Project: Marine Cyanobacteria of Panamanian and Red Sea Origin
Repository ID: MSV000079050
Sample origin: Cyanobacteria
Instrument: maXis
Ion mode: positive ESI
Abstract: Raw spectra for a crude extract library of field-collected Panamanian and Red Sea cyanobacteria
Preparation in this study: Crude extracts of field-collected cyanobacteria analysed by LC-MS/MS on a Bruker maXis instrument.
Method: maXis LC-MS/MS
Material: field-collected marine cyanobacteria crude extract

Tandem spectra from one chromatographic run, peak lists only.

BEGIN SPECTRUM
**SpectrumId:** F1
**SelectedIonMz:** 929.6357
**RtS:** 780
929.633 = 100.00
927.667 = 37.82
566.295 = 30.26
926.667 = 25.00
869.612 = 23.02
373.185 = 20.55
372.180 = 17.93
323.110 = 16.94
305.099 = 15.45
870.624 = 15.13
757.481 = 14.97
563.359 = 14.80
259.098 = 14.47
871.627 = 14.47
390.190 = 13.65
344.188 = 12.99
758.493 = 12.66
332.163 = 12.33
END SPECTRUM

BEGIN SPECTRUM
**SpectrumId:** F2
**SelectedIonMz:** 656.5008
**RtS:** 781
225.075 = 100.00
549.339 = 74.72
467.336 = 41.34
197.079 = 34.27
546.375 = 24.49
544.362 = 24.16
207.068 = 23.81
179.069 = 19.66
437.213 = 17.97
601.444 = 16.51
432.236 = 16.40
161.061 = 15.50
547.376 = 15.28
377.196 = 14.94
370.268 = 13.26
489.321 = 11.57
355.212 = 11.35
227.077 = 10.34
END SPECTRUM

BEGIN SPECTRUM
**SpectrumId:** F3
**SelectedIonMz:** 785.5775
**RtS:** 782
146.117 = 100.00
785.578 = 50.68
782.558 = 17.68
783.624 = 12.19
390.077 = 11.51
147.123 = 11.37
782.522 = 10.96
781.610 = 9.59
499.237 = 6.71
782.632 = 6.71
770.584 = 6.44
548.386 = 5.48
388.077 = 5.21
END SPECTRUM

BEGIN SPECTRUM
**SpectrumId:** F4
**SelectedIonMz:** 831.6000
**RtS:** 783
831.596 = 100.00
295.121 = 21.15
829.594 = 16.15
719.469 = 14.71
355.065 = 11.30
828.559 = 10.24
662.453 = 9.10
720.473 = 8.04
661.466 = 7.51
607.353 = 6.67
145.101 = 6.45
356.067 = 6.14
277.109 = 5.91
656.405 = 5.84
239.099 = 5.46
249.079 = 5.08
219.104 = 5.00
296.122 = 5.00
END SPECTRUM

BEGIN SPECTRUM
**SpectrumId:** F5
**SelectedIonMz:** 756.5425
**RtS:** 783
756.536 = 100.00
320.149 = 32.86
584.391 = 18.02
711.396 = 9.38
712.383 = 9.01
274.142 = 8.94
696.518 = 8.79
122.097 = 7.76
754.552 = 7.31
256.136 = 7.09
585.392 = 6.94
644.410 = 6.94
753.571 = 6.79
302.139 = 6.72
118.124 = 6.65
246.148 = 6.65
146.118 = 6.20
265.107 = 6.20
END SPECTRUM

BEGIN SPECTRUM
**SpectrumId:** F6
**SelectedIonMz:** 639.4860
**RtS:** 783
225.076 = 100.00
243.090 = 46.63
207.064 = 41.63
355.212 = 22.40
226.076 = 21.22
467.336 = 19.24
179.070 = 17.92
189.055 = 16.47
469.363 = 15.15
244.084 = 14.49
388.227 = 13.44
637.494 = 11.99
264.126 = 11.72
161.059 = 11.60
337.203 = 11.60
356.213 = 11.20
151.074 = 11.07
468.336 = 10.67
END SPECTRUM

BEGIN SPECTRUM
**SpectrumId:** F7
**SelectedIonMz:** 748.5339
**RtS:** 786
748.532 = 100.00
709.379 = 50.73
710.389 = 32.81
320.149 = 30.76
711.385 = 27.29
688.513 = 22.60
746.617 = 19.84
450.291 = 18.38
562.405 = 18.03
554.404 = 17.07
689.524 = 16.59
302.145 = 15.75
687.489 = 12.98
666.538 = 12.26
274.145 = 12.14
251.089 = 11.90
443.284 = 11.18
321.150 = 10.82
END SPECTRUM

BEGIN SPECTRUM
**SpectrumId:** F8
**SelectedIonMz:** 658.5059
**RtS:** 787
658.502 = 100.00
225.076 = 88.92
207.065 = 36.84
549.344 = 32.69
546.376 = 28.91
489.319 = 23.83
437.209 = 21.25
601.442 = 19.58
377.191 = 18.63
434.250 = 16.67
179.071 = 12.48
656.491 = 8.53
602.443 = 7.40
337.200 = 7.23
547.380 = 6.98
226.078 = 6.65
265.066 = 6.45
161.060 = 6.32
END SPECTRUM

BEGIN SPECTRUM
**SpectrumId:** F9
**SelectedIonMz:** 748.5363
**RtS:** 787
748.530 = 100.00
709.385 = 52.49
320.151 = 36.13
711.374 = 33.79
688.512 = 31.30
274.148 = 21.50
746.573 = 19.63
745.536 = 18.23
746.635 = 17.60
233.088 = 17.29
109.077 = 16.52
269.099 = 14.64
312.226 = 14.49
211.056 = 14.01
424.279 = 13.87
379.808 = 12.93
576.400 = 12.93
744.542 = 12.62
END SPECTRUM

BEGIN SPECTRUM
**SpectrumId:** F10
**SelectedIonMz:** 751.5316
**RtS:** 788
751.530 = 100.00
748.531 = 55.91
709.379 = 55.37
696.517 = 53.17
644.412 = 39.87
320.148 = 38.57
146.117 = 37.82
711.379 = 35.33
749.526 = 33.15
274.143 = 30.00
256.132 = 27.95
584.391 = 26.44
472.267 = 20.91
710.384 = 18.09
274.250 = 17.87
572.535 = 17.55
712.381 = 14.09
688.524 = 13.65
END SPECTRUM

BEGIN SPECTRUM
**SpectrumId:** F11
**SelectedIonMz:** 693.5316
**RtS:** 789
693.525 = 100.00
691.520 = 15.60
303.146 = 11.12
691.464 = 10.58
581.365 = 7.98
690.510 = 7.18
441.227 = 6.63
689.518 = 5.92
691.710 = 5.47
650.371 = 5.38
236.153 = 5.29
440.313 = 5.11
526.317 = 5.11
227.199 = 4.66
570.480 = 4.48
188.057 = 4.03
439.256 = 3.41
END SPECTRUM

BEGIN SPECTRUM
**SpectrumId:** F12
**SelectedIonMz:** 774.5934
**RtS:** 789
774.585 = 100.00
772.534 = 18.19
772.599 = 15.26
535.259 = 11.27
614.590 = 8.22
771.486 = 7.63
771.626 = 7.28
445.780 = 6.69
661.466 = 5.63
489.341 = 5.05
146.115 = 4.58
END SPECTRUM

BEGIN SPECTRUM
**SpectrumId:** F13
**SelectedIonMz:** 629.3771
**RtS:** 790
629.377 = 100.00
344.291 = 11.92
547.272 = 10.71
605.384 = 7.54
171.122 = 7.06
562.289 = 7.06
604.357 = 6.81
627.284 = 5.47
627.506 = 5.23
576.308 = 4.99
399.206 = 4.75
626.387 = 4.62
END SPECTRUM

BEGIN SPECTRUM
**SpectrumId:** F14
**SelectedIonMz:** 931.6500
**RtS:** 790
931.647 = 100.00
929.680 = 33.08
323.115 = 26.20
928.678 = 24.94
305.101 = 22.18
871.623 = 11.52
287.091 = 10.42
819.527 = 9.39
277.106 = 9.00
261.114 = 8.76
928.619 = 8.61
324.120 = 8.45
489.323 = 7.81
594.280 = 7.57
593.275 = 7.34
566.268 = 7.18
607.242 = 7.03
521.241 = 6.95
END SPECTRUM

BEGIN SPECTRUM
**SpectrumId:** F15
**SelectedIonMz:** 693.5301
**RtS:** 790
693.527 = 100.00
691.465 = 29.49
691.521 = 15.41
524.243 = 9.63
474.398 = 7.82
454.323 = 7.22
206.145 = 6.98
237.102 = 6.86
469.223 = 5.54
629.538 = 5.29
690.513 = 5.29
END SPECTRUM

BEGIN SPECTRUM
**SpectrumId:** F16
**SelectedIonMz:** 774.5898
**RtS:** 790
774.585 = 100.00
771.555 = 7.65
614.573 = 7.37
770.589 = 6.98
771.611 = 6.78
772.227 = 6.20
236.156 = 6.10
242.188 = 5.62
608.420 = 5.62
772.589 = 5.62
772.523 = 4.55
759.581 = 4.46
770.540 = 4.46
END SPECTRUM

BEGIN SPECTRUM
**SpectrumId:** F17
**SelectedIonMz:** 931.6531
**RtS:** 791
931.643 = 100.00
323.110 = 30.52
928.682 = 25.07
871.620 = 23.50
929.675 = 18.53
305.103 = 16.69
607.250 = 11.65
324.117 = 10.15
277.111 = 9.88
872.635 = 9.67
869.622 = 7.35
928.603 = 7.35
653.281 = 6.54
316.149 = 5.65
759.497 = 5.58
504.245 = 5.45
927.721 = 5.45
593.277 = 5.31
END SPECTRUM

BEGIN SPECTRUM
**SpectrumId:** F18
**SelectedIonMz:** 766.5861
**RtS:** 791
766.577 = 100.00
764.639 = 45.43
764.543 = 26.73
763.528 = 26.17
236.146 = 20.83
500.397 = 19.71
501.391 = 13.13
482.380 = 10.36
746.585 = 10.25
228.133 = 9.24
162.113 = 8.80
236.239 = 8.58
311.305 = 8.13
421.259 = 7.68
320.142 = 7.35
240.066 = 7.01
504.327 = 7.01
557.396 = 6.90
END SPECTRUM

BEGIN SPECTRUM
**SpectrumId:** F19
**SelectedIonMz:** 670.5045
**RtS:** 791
670.501 = 100.00
558.378 = 22.40
446.250 = 18.55
629.376 = 9.28
446.381 = 7.95
334.133 = 7.89
630.373 = 6.56
177.084 = 6.36
447.249 = 5.57
631.364 = 5.23
121.109 = 5.17
668.625 = 5.17
425.315 = 5.10
668.482 = 4.90
567.456 = 4.57
667.587 = 4.57
428.241 = 4.24
277.179 = 4.17
END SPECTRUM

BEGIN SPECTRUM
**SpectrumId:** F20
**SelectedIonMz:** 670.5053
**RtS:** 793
670.501 = 100.00
446.250 = 17.33
558.372 = 16.15
559.385 = 14.83
334.127 = 7.18
560.386 = 6.40
175.073 = 6.06
177.089 = 5.54
390.240 = 5.40
667.555 = 5.34
668.611 = 5.34
277.182 = 4.22
426.320 = 3.96
316.123 = 3.82
249.183 = 3.03
668.539 = 2.97
239.097 = 2.90
311.295 = 2.77
END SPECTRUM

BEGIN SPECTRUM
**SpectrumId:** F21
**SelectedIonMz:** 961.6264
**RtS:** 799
961.628 = 100.00
958.662 = 63.57
959.663 = 55.71
303.123 = 25.88
406.192 = 19.01
321.132 = 17.40
388.170 = 16.52
293.099 = 15.64
331.117 = 14.92
405.190 = 14.62
902.627 = 14.62
349.127 = 13.60
407.205 = 11.55
957.656 = 11.55
958.798 = 11.40
257.114 = 11.11
350.130 = 10.68
367.142 = 10.24
END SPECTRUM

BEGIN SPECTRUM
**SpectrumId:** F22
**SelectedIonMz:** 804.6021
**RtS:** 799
804.599 = 100.00
146.114 = 11.77
802.549 = 11.01
802.501 = 9.26
802.603 = 8.39
335.307 = 8.14
676.531 = 7.51
801.576 = 7.39
792.616 = 7.14
376.311 = 6.76
564.275 = 5.51
546.371 = 5.00
END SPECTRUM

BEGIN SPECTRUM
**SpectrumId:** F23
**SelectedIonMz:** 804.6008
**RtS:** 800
804.596 = 100.00
801.594 = 11.79
801.553 = 7.06
801.513 = 5.05
802.564 = 4.86
786.600 = 4.34
758.440 = 3.69
801.676 = 3.11
376.324 = 2.91
146.121 = 2.85
628.577 = 2.59
END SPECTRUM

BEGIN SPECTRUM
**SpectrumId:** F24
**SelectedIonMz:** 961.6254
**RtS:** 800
961.620 = 100.00
959.665 = 64.40
958.660 = 57.08
349.129 = 26.66
367.138 = 15.91
898.637 = 15.22
303.120 = 13.96
902.600 = 13.61
957.671 = 13.61
901.599 = 13.27
591.251 = 12.82
322.137 = 11.55
314.176 = 10.41
331.119 = 10.18
789.477 = 9.84
790.481 = 8.58
378.198 = 8.35
405.186 = 8.35
END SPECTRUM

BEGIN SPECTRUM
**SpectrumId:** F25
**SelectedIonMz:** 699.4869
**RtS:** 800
699.479 = 100.00
613.444 = 27.95
614.444 = 7.42
697.603 = 6.82
684.662 = 6.38
527.403 = 6.30
528.394 = 6.21
111.120 = 5.44
571.533 = 5.35
548.422 = 4.92
697.488 = 4.83
697.553 = 4.57
696.513 = 4.49
292.310 = 3.80
433.337 = 3.45
END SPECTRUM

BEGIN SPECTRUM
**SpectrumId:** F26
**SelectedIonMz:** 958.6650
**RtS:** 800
958.658 = 100.00
956.637 = 37.23
349.131 = 36.94
898.633 = 24.62
350.137 = 20.67
303.123 = 20.21
367.140 = 15.65
789.467 = 14.75
321.135 = 14.59
423.204 = 13.98
901.608 = 13.98
146.116 = 13.67
275.119 = 12.01
331.116 = 11.70
332.123 = 10.94
956.393 = 10.94
955.616 = 10.64
902.621 = 10.18
END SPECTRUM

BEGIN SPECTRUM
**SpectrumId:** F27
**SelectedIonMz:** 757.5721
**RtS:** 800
757.568 = 100.00
645.440 = 24.44
515.384 = 20.30
533.328 = 12.67
432.246 = 10.06
755.497 = 9.70
646.451 = 8.89
431.252 = 8.45
285.010 = 7.82
320.111 = 7.73
393.226 = 7.64
755.560 = 7.28
755.603 = 6.92
281.049 = 6.47
404.250 = 6.11
561.394 = 6.02
193.098 = 5.48
193.145 = 5.39
END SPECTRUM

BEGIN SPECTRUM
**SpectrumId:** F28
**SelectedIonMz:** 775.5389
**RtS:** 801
775.532 = 100.00
773.583 = 18.31
663.416 = 9.25
719.487 = 8.61
773.537 = 8.14
664.408 = 6.38
214.163 = 5.73
233.177 = 5.64
673.012 = 5.36
771.929 = 5.27
665.419 = 5.18
173.154 = 4.72
265.067 = 4.53
773.408 = 4.44
534.297 = 4.16
720.484 = 4.16
715.518 = 3.98
477.217 = 3.79
END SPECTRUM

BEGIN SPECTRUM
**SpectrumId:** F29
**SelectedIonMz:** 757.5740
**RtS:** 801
757.567 = 100.00
645.449 = 19.96
515.378 = 17.27
431.251 = 11.54
516.379 = 10.50
646.452 = 9.31
432.243 = 9.23
149.042 = 8.04
437.204 = 7.22
755.555 = 7.22
753.676 = 6.63
754.549 = 5.73
355.063 = 5.66
544.379 = 5.21
148.111 = 5.14
719.473 = 4.99
320.111 = 4.84
199.925 = 4.39
END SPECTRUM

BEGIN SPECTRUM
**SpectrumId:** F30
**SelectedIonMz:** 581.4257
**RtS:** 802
581.420 = 100.00
341.213 = 13.09
313.183 = 10.52
312.172 = 9.55
307.152 = 8.58
342.220 = 8.26
578.510 = 7.51
171.117 = 7.08
579.512 = 6.65
180.099 = 6.33
535.417 = 6.33
549.409 = 6.33
197.136 = 6.01
201.163 = 6.01
313.223 = 5.04
314.194 = 4.93
323.202 = 4.40
295.168 = 4.29
END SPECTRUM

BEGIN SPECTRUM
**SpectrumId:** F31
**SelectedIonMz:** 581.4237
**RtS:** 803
581.421 = 100.00
341.213 = 25.37
313.178 = 13.18
578.440 = 12.73
578.395 = 9.39
201.160 = 8.49
244.126 = 7.71
579.523 = 7.71
292.288 = 6.93
378.274 = 6.82
307.150 = 6.70
333.250 = 5.36
105.079 = 4.92
326.271 = 4.92
579.349 = 4.58
579.448 = 4.58
223.156 = 4.47
END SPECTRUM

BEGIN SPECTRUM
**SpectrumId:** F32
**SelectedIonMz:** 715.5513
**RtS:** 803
715.549 = 100.00
711.615 = 15.17
195.104 = 9.45
432.328 = 8.95
713.353 = 8.95
488.337 = 7.84
451.335 = 7.46
712.543 = 7.46
439.346 = 5.72
712.611 = 5.35
146.122 = 5.22
461.323 = 4.97
487.331 = 4.97
349.199 = 4.85
END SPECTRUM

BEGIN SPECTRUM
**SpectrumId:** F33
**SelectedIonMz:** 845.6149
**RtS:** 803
845.609 = 100.00
843.605 = 51.07
565.247 = 30.98
843.289 = 24.51
843.535 = 20.09
842.282 = 16.69
566.247 = 15.44
733.476 = 14.87
842.643 = 11.24
770.217 = 10.33
708.331 = 9.99
235.098 = 9.88
515.246 = 9.65
279.087 = 9.42
323.155 = 9.19
662.310 = 9.19
516.254 = 8.97
639.324 = 8.62
END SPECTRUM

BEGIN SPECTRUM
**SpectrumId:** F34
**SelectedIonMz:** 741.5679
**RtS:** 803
741.563 = 100.00
738.628 = 29.74
739.624 = 15.95
236.149 = 12.18
474.381 = 12.18
135.120 = 11.43
460.428 = 10.01
465.358 = 9.63
737.499 = 9.25
547.466 = 8.40
487.333 = 8.31
739.543 = 8.03
195.103 = 7.93
488.338 = 7.65
237.150 = 7.56
475.396 = 6.99
739.687 = 6.70
737.606 = 6.61
END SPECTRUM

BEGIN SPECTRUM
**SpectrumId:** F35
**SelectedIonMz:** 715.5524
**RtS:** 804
715.551 = 100.00
713.554 = 13.39
487.356 = 11.38
713.610 = 10.27
452.305 = 9.04
712.579 = 8.15
521.445 = 7.26
711.591 = 7.03
562.437 = 6.59
218.160 = 6.48
367.244 = 6.36
489.347 = 6.03
474.391 = 5.13
564.418 = 5.02
461.320 = 4.69
673.491 = 4.57
433.340 = 4.35
608.407 = 4.35
END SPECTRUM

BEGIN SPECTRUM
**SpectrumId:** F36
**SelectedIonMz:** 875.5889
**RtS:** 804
875.581 = 100.00
873.622 = 76.66
872.621 = 73.34
323.111 = 36.60
804.589 = 20.70
815.567 = 20.12
703.444 = 19.38
805.596 = 18.52
277.109 = 17.49
420.201 = 14.43
816.579 = 13.99
817.600 = 13.56
146.121 = 13.12
553.279 = 13.12
231.097 = 12.54
763.466 = 10.93
812.597 = 10.78
261.119 = 10.50
END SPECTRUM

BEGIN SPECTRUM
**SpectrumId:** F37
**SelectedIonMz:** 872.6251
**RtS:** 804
872.625 = 100.00
870.611 = 41.26
323.117 = 19.82
804.599 = 18.96
870.708 = 15.33
360.149 = 11.97
380.171 = 11.72
815.568 = 11.47
362.164 = 11.35
805.607 = 11.10
813.606 = 10.97
869.700 = 10.10
812.593 = 9.72
869.609 = 9.60
703.490 = 9.10
826.562 = 9.10
351.243 = 8.48
816.578 = 7.98
END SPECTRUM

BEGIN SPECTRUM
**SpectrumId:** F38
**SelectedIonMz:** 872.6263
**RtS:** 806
872.625 = 100.00
323.110 = 41.33
870.606 = 33.01
305.099 = 22.50
812.602 = 14.47
259.097 = 13.57
597.266 = 13.48
277.108 = 12.78
261.116 = 9.22
804.587 = 8.92
813.589 = 8.42
815.567 = 8.33
324.119 = 8.23
362.162 = 7.63
287.085 = 7.43
591.317 = 7.43
760.476 = 7.23
704.438 = 7.04
END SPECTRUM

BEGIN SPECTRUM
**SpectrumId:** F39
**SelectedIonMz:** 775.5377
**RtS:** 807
775.530 = 100.00
285.095 = 17.44
717.511 = 13.40
663.405 = 12.95
773.581 = 11.30
664.419 = 10.01
193.088 = 9.09
267.086 = 9.00
772.573 = 8.45
223.090 = 8.36
773.407 = 8.08
772.627 = 7.99
222.105 = 7.53
473.327 = 7.35
551.278 = 7.17
265.076 = 6.70
391.283 = 6.52
521.308 = 6.43
END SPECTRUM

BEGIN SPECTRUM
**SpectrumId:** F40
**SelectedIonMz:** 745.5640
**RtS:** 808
745.559 = 100.00
742.567 = 35.03
633.440 = 26.76
460.397 = 22.36
741.555 = 18.84
743.579 = 18.31
521.296 = 17.60
523.305 = 14.44
547.468 = 12.85
743.661 = 11.97
195.065 = 11.44
461.397 = 11.27
743.743 = 10.74
553.043 = 10.57
121.065 = 10.39
589.531 = 10.39
439.341 = 10.03
634.450 = 9.51
END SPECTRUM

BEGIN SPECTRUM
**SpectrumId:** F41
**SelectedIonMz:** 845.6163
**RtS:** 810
845.610 = 100.00
279.087 = 18.98
842.644 = 16.00
733.485 = 14.61
843.651 = 13.16
785.580 = 12.56
734.497 = 11.57
843.598 = 11.05
503.244 = 10.52
843.539 = 8.73
235.094 = 7.81
673.461 = 7.01
207.100 = 5.29
280.089 = 5.16
807.997 = 4.90
565.247 = 4.70
306.165 = 4.50
786.604 = 4.50
END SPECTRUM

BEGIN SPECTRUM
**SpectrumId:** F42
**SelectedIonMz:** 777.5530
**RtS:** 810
777.552 = 100.00
775.533 = 48.39
249.075 = 17.20
221.077 = 13.16
663.406 = 12.59
265.074 = 10.85
664.403 = 8.31
707.310 = 6.81
227.112 = 6.58
250.074 = 6.58
463.313 = 6.46
219.072 = 6.01
497.307 = 5.77
605.400 = 5.66
774.580 = 5.43
603.384 = 5.20
607.353 = 5.08
493.269 = 4.85
END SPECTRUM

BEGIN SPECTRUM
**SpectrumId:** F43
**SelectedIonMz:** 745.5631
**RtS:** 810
745.556 = 100.00
633.430 = 38.45
741.558 = 33.98
742.564 = 33.42
709.372 = 30.91
461.404 = 30.64
743.565 = 28.98
521.309 = 19.78
109.100 = 16.15
325.237 = 15.88
635.421 = 15.88
460.395 = 14.76
743.497 = 14.49
634.446 = 13.65
434.127 = 11.98
742.040 = 11.98
503.302 = 11.70
522.311 = 11.42
END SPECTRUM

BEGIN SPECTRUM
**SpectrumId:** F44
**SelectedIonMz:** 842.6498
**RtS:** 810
785.588 = 100.00
842.645 = 96.63
297.093 = 92.53
279.086 = 79.39
786.585 = 71.92
733.488 = 66.65
207.099 = 65.92
561.338 = 53.17
673.460 = 47.95
235.097 = 46.83
515.260 = 41.58
840.619 = 34.45
566.250 = 31.84
730.509 = 31.47
189.089 = 28.83
217.093 = 28.83
280.090 = 28.47
504.246 = 28.10
END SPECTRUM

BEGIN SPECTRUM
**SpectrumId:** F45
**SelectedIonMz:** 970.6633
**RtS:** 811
970.655 = 100.00
910.634 = 22.41
418.187 = 16.60
305.097 = 10.07
400.179 = 9.93
967.683 = 8.51
436.193 = 7.80
798.500 = 7.80
968.642 = 7.37
968.709 = 7.23
419.187 = 7.09
913.657 = 5.82
336.159 = 5.67
856.577 = 5.53
912.641 = 5.39
END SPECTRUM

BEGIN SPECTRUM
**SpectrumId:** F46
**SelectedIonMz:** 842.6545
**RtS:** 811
842.646 = 100.00
279.086 = 80.37
785.581 = 73.73
673.462 = 49.24
297.095 = 44.75
561.347 = 29.61
217.088 = 27.78
674.457 = 27.61
733.479 = 26.95
730.518 = 23.63
566.234 = 22.79
280.091 = 20.63
235.096 = 19.80
569.276 = 19.63
786.591 = 19.30
207.101 = 18.97
208.104 = 18.97
515.245 = 18.97
END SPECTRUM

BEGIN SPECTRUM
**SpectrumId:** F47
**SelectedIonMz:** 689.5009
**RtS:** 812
689.498 = 100.00
687.519 = 27.81
577.368 = 20.70
578.375 = 14.10
579.382 = 12.94
687.581 = 11.00
686.465 = 10.86
465.238 = 9.96
466.239 = 9.96
686.518 = 8.67
289.243 = 7.76
685.534 = 7.24
686.590 = 6.73
585.488 = 5.95
411.320 = 5.69
335.097 = 5.56
686.446 = 5.43
END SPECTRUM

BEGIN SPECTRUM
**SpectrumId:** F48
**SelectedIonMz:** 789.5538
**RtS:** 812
789.546 = 100.00
787.595 = 30.27
786.581 = 15.28
678.437 = 11.57
785.572 = 9.09
617.423 = 8.78
323.118 = 8.68
677.416 = 8.06
729.527 = 7.54
470.480 = 6.92
680.449 = 6.92
122.096 = 6.71
730.546 = 6.51
224.101 = 6.09
377.165 = 6.09
235.094 = 5.99
261.107 = 5.89
394.205 = 5.89
END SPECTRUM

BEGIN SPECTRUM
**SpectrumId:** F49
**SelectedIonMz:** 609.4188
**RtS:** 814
609.417 = 100.00
284.260 = 3.85
175.118 = 3.60
275.155 = 3.60
285.267 = 3.36
607.259 = 3.36
END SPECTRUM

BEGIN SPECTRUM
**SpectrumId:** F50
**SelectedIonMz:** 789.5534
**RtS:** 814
789.548 = 100.00
786.584 = 26.00
677.418 = 16.06
787.588 = 14.61
235.092 = 9.67
279.087 = 8.22
678.444 = 7.86
617.408 = 5.82
729.524 = 5.82
565.285 = 5.36
505.271 = 4.63
785.590 = 4.58
205.084 = 4.32
149.056 = 4.16
787.518 = 3.69
465.241 = 3.64
534.395 = 3.54
674.465 = 3.54
END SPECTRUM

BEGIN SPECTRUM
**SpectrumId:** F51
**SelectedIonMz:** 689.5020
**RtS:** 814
689.498 = 100.00
577.368 = 26.42
687.524 = 23.10
465.248 = 19.47
578.369 = 11.66
686.494 = 9.95
686.437 = 8.02
168.104 = 7.28
182.094 = 6.74
687.603 = 6.74
447.235 = 6.10
633.439 = 5.99
466.248 = 5.77
579.368 = 5.67
687.012 = 5.13
629.474 = 4.71
221.986 = 4.60
580.389 = 4.39
END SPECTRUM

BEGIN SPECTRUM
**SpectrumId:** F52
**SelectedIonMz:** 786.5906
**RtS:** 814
786.588 = 100.00
677.419 = 68.55
784.574 = 46.44
279.086 = 38.01
236.097 = 20.97
235.093 = 20.59
548.376 = 20.23
450.224 = 19.29
674.455 = 17.42
729.523 = 16.10
565.314 = 15.36
672.436 = 14.61
297.098 = 13.49
533.386 = 13.11
595.412 = 12.55
783.516 = 12.55
784.651 = 11.99
422.282 = 11.05
END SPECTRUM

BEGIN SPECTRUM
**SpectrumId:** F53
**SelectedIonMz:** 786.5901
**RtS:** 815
786.584 = 100.00
279.084 = 64.40
677.425 = 33.11
729.532 = 30.62
674.459 = 25.63
617.403 = 17.80
505.271 = 17.35
784.573 = 16.44
280.088 = 15.99
678.432 = 15.76
207.103 = 15.20
235.095 = 14.73
565.294 = 13.27
297.094 = 12.47
217.086 = 12.13
675.464 = 11.90
335.217 = 11.45
733.492 = 9.52
END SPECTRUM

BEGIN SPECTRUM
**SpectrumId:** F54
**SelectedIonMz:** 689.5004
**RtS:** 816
689.498 = 100.00
579.387 = 27.71
577.371 = 20.96
580.386 = 18.97
687.506 = 17.58
578.380 = 16.53
465.244 = 13.62
686.540 = 10.36
467.255 = 8.15
521.318 = 7.80
686.478 = 7.80
207.140 = 7.10
686.009 = 7.10
353.116 = 6.87
685.559 = 6.75
686.612 = 6.17
579.336 = 5.94
466.246 = 5.70
END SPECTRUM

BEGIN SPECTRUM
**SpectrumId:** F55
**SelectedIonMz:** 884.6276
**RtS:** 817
884.621 = 100.00
882.578 = 26.68
609.267 = 25.10
610.270 = 24.39
824.599 = 22.80
374.158 = 21.22
608.257 = 20.50
825.604 = 14.58
881.600 = 14.28
776.535 = 13.56
347.169 = 11.83
559.255 = 11.54
328.159 = 11.40
772.487 = 11.11
829.588 = 10.68
550.252 = 10.10
629.408 = 10.10
549.246 = 9.81
END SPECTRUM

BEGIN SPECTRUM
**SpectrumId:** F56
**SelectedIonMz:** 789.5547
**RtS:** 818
789.550 = 100.00
279.087 = 27.78
729.526 = 11.71
677.421 = 10.68
617.402 = 9.29
786.585 = 8.67
235.098 = 7.68
297.097 = 7.01
730.530 = 6.56
207.100 = 6.52
505.281 = 5.59
261.077 = 4.79
251.089 = 4.63
787.591 = 4.29
618.405 = 4.11
189.090 = 3.92
678.429 = 3.82
233.083 = 3.58
END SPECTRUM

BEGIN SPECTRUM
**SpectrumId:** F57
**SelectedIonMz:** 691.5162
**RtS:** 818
691.512 = 100.00
689.497 = 32.08
579.385 = 16.81
577.372 = 9.39
465.246 = 6.95
688.543 = 4.84
581.400 = 4.47
580.390 = 3.27
467.262 = 2.77
468.271 = 2.77
578.371 = 2.73
521.330 = 2.53
687.539 = 2.48
415.238 = 2.44
688.527 = 2.32
466.255 = 2.19
253.111 = 1.66
635.443 = 1.61
END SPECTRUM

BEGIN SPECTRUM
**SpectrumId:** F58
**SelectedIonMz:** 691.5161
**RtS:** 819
691.511 = 100.00
689.500 = 32.74
579.387 = 17.38
580.392 = 9.56
577.365 = 8.96
578.380 = 6.75
467.261 = 6.33
465.242 = 4.90
247.030 = 3.88
580.308 = 3.88
468.262 = 3.82
467.357 = 3.64
581.402 = 3.58
646.428 = 3.58
457.397 = 3.52
466.252 = 2.87
505.321 = 2.75
261.176 = 2.39
END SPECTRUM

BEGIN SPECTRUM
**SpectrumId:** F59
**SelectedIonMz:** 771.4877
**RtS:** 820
771.482 = 100.00
515.242 = 53.12
533.245 = 34.08
516.251 = 22.24
517.251 = 18.77
279.081 = 14.51
354.157 = 14.11
752.596 = 13.72
335.222 = 11.58
205.079 = 11.45
488.209 = 10.78
297.095 = 10.39
487.240 = 10.25
534.255 = 9.99
207.137 = 9.32
207.100 = 9.19
353.156 = 8.52
769.531 = 8.26
END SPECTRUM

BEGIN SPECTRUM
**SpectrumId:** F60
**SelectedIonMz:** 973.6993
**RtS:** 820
973.688 = 100.00
970.648 = 50.00
971.668 = 38.11
971.677 = 35.08
351.112 = 24.04
306.193 = 11.88
913.662 = 11.74
259.090 = 10.08
911.658 = 10.08
689.433 = 9.25
407.162 = 8.56
400.181 = 7.04
334.096 = 6.49
912.677 = 6.35
146.119 = 5.94
382.165 = 5.94
910.632 = 5.80
352.115 = 5.25
END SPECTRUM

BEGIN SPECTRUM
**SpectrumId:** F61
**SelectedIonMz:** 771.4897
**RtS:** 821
771.484 = 100.00
515.243 = 70.90
516.245 = 29.37
533.254 = 23.05
335.217 = 20.56
534.259 = 17.18
769.593 = 9.78
487.248 = 8.45
280.093 = 7.12
336.219 = 6.94
768.460 = 6.85
187.079 = 6.49
279.086 = 6.49
517.256 = 6.49
250.147 = 6.23
535.264 = 5.96
102.130 = 5.87
488.266 = 5.78
END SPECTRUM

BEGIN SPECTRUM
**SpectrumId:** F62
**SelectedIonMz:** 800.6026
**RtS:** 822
800.602 = 100.00
797.500 = 14.84
535.251 = 9.74
137.104 = 8.39
798.502 = 8.03
132.101 = 7.79
798.560 = 7.79
255.218 = 7.54
399.236 = 7.42
128.106 = 7.18
189.081 = 7.18
216.188 = 7.06
202.039 = 5.84
407.250 = 5.23
297.100 = 5.11
388.348 = 4.87
798.664 = 4.87
488.418 = 4.62
END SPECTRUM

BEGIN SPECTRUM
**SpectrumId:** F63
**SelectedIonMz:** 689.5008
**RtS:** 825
689.496 = 100.00
577.371 = 21.13
465.240 = 16.27
578.376 = 9.25
579.387 = 8.37
421.245 = 5.47
353.117 = 5.33
409.185 = 4.73
580.381 = 4.66
466.242 = 4.59
559.348 = 4.59
403.242 = 4.12
139.071 = 3.98
146.121 = 3.92
366.740 = 3.92
236.175 = 3.85
326.861 = 3.85
392.221 = 3.85
END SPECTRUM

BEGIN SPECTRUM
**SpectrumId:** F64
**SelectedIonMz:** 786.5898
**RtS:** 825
279.086 = 100.00
233.081 = 43.53
297.098 = 38.21
729.526 = 29.30
261.076 = 25.88
786.583 = 25.07
251.092 = 21.09
784.564 = 17.41
298.101 = 17.10
617.401 = 15.82
280.091 = 14.10
677.419 = 13.92
618.401 = 10.61
505.279 = 10.55
353.160 = 9.56
187.073 = 9.26
361.233 = 9.08
782.599 = 9.01
END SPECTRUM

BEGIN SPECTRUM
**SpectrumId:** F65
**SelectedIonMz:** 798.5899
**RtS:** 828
798.582 = 100.00
686.452 = 23.02
795.503 = 11.08
794.564 = 10.22
278.219 = 9.35
574.350 = 9.21
687.468 = 9.06
407.230 = 7.34
556.320 = 7.05
630.389 = 6.33
612.388 = 5.61
END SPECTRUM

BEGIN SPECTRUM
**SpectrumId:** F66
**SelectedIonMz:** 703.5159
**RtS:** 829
703.511 = 100.00
591.387 = 33.18
479.258 = 8.62
701.518 = 7.09
592.382 = 6.24
279.197 = 4.09
701.665 = 3.64
233.083 = 3.37
448.130 = 3.10
535.325 = 2.65
454.362 = 2.60
593.394 = 2.38
480.268 = 2.33
279.085 = 2.29
195.095 = 2.11
417.267 = 2.07
594.491 = 2.07
699.538 = 1.98
END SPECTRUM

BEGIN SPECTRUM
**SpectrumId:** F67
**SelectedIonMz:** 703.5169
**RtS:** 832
703.512 = 100.00
591.386 = 30.03
479.261 = 9.75
592.389 = 7.87
480.264 = 3.19
593.391 = 2.76
461.253 = 2.35
481.271 = 1.50
367.135 = 1.42
701.531 = 1.23
517.313 = 1.14
349.126 = 0.93
END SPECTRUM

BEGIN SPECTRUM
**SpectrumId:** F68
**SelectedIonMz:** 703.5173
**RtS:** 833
703.512 = 100.00
591.388 = 19.57
592.389 = 6.02
479.261 = 5.36
593.396 = 2.47
461.253 = 2.24
480.261 = 2.01
367.133 = 1.28
701.538 = 0.84
647.449 = 0.81
391.277 = 0.68
462.254 = 0.61
END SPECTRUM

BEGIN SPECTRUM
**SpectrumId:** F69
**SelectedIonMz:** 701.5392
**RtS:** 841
286.143 = 100.00
701.535 = 74.22
322.165 = 59.18
350.161 = 40.80
304.155 = 31.59
190.123 = 30.00
245.114 = 28.00
591.395 = 27.81
699.379 = 24.40
462.285 = 21.20
479.263 = 20.80
309.145 = 17.20
592.380 = 16.60
434.288 = 15.20
592.437 = 15.20
464.285 = 14.60
276.159 = 13.00
699.321 = 12.81
END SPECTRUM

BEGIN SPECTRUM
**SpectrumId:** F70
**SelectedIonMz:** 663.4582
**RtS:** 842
495.264 = 100.00
663.454 = 91.11
439.204 = 60.06
607.388 = 37.21
440.208 = 29.05
496.269 = 28.22
383.142 = 25.66
551.331 = 18.05
608.393 = 16.87
661.449 = 14.39
327.080 = 9.44
147.118 = 8.71
552.341 = 8.25
465.412 = 5.68
553.333 = 5.59
445.016 = 5.41
605.574 = 5.41
363.164 = 5.13
END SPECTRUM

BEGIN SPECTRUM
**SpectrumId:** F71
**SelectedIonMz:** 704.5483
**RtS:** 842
704.540 = 100.00
286.145 = 31.18
702.538 = 28.12
304.151 = 26.00
434.290 = 20.56
322.163 = 20.42
701.535 = 20.42
190.123 = 18.43
350.162 = 16.71
701.421 = 16.58
591.383 = 15.25
495.267 = 12.60
323.168 = 12.20
226.123 = 11.94
702.411 = 11.94
246.120 = 10.74
592.383 = 10.74
450.128 = 9.95
END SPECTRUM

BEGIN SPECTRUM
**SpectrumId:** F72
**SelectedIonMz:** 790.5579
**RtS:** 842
128.108 = 100.00
130.159 = 28.96
129.110 = 16.35
495.264 = 13.73
663.455 = 13.13
124.088 = 11.12
122.096 = 10.22
664.462 = 9.69
439.211 = 9.39
496.269 = 8.80
607.403 = 7.20
686.442 = 7.20
123.100 = 6.06
665.452 = 5.17
666.446 = 4.40
609.388 = 4.04
685.435 = 3.98
107.969 = 3.86
END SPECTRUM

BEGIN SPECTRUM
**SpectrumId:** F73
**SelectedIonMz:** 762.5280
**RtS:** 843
663.451 = 100.00
495.263 = 65.53
664.457 = 56.54
551.326 = 38.96
496.273 = 31.54
552.328 = 23.44
725.372 = 18.85
607.389 = 16.50
439.199 = 14.16
100.074 = 10.94
102.131 = 10.94
759.570 = 9.57
500.394 = 9.47
101.069 = 9.18
553.333 = 9.08
665.461 = 8.69
608.386 = 7.71
440.210 = 6.84
END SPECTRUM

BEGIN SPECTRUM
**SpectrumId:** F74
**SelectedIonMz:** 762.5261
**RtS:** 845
663.450 = 100.00
495.266 = 69.24
551.324 = 49.32
664.458 = 43.87
496.273 = 42.41
607.388 = 35.84
760.579 = 26.83
759.572 = 22.00
552.328 = 21.14
725.362 = 20.40
439.202 = 15.94
100.073 = 13.96
665.450 = 13.35
647.465 = 13.22
101.073 = 12.73
648.458 = 12.48
102.126 = 11.87
551.390 = 11.00
END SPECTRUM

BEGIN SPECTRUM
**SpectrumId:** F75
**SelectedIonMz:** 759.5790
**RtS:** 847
759.574 = 100.00
94.064 = 16.48
647.449 = 14.20
648.453 = 12.16
535.319 = 11.90
551.327 = 11.90
495.269 = 8.83
95.067 = 8.11
649.456 = 8.11
607.389 = 7.26
663.457 = 6.28
496.271 = 5.56
537.329 = 5.36
664.444 = 5.10
439.211 = 4.97
669.582 = 4.58
236.151 = 4.51
757.590 = 4.38
END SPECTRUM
